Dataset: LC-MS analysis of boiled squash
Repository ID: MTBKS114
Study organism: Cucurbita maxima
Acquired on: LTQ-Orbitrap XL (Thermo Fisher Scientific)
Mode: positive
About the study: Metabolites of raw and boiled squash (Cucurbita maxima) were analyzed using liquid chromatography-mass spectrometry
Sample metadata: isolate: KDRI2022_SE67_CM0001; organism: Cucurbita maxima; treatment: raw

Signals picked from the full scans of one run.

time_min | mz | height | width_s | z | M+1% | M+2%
50.14 | 236.178 | 2.1e5 | 484 | - | - | -
50.19 | 235.170 | 9.0e4 | 29 | - | - | -
50.22 | 556.442 | 9.7e4 | 14 | 1 | 27 | -
50.29 | 350.266 | 1.8e5 | 61 | 1 | 20 | -
50.32 | 1123.643 | 1.2e5 | 153 | - | - | -
50.37 | 341.266 | 8.0e4 | 17 | - | - | -
50.39 | 512.416 | 1.1e5 | 12 | 1 | 30 | -
50.45 | 740.513 | 1.0e5 | 85 | - | - | -
50.47 | 235.175 | 2.6e5 | 15 | - | - | -
50.50 | 666.639 | 1.7e5 | 133 | 1 | 38 | -
50.50 | 583.415 | 1.1e5 | 14 | 1 | 39 | -
50.50 | 378.044 | 1.1e5 | 12 | - | - | -
50.50 | 235.191 | 1.1e5 | 73 | - | - | -
50.55 | 760.489 | 1.6e5 | 103 | 1 | 42 | -
50.57 | 468.389 | 1.0e5 | 15 | 1 | 31 | -
50.57 | 473.345 | 8.8e4 | 14 | 1 | 31 | -
50.67 | 391.284 | 5.4e5 | 27 | 1 | 24 | -
50.72 | 413.266 | 4.4e5 | 27 | 1 | 27 | -
50.75 | 619.436 | 3.2e5 | 11 | 1 | 40 | 9
50.75 | 601.425 | 1.8e5 | 11 | 1 | 40 | -
50.75 | 452.394 | 8.3e4 | 12 | - | - | -
50.77 | 739.510 | 3.9e5 | 108 | - | - | -
50.77 | 235.186 | 2.7e5 | 58 | - | - | -
50.77 | 618.428 | 2.1e5 | 12 | - | - | -
50.77 | 429.318 | 1.6e5 | 11 | 1 | 16 | -
50.77 | 693.418 | 1.3e5 | 26 | - | - | -
50.77 | 424.363 | 1.0e5 | 12 | 1 | 21 | -
50.80 | 686.439 | 1.6e5 | 105 | - | - | -
50.85 | 601.480 | 1.5e5 | 80 | 1 | 32 | -
50.85 | 589.480 | 1.4e5 | 100 | - | - | -
50.90 | 685.436 | 3.4e5 | 127 | - | - | -
50.92 | 385.292 | 2.3e5 | 11 | 1 | 18 | -
50.92 | 408.368 | 1.4e5 | 11 | 1 | 22 | -
50.92 | 553.261 | 1.2e5 | 18 | - | - | -
50.92 | 658.510 | 1.2e5 | 17 | 1 | 42 | -
50.92 | 235.191 | 1.1e5 | 76 | - | - | -
50.92 | 380.337 | 1.0e5 | 11 | - | - | -
50.92 | 124.087 | 9.9e4 | 333 | - | - | -
50.92 | 235.170 | 8.5e4 | 44 | - | - | -
50.92 | 1110.665 | 7.5e4 | 127 | - | - | -
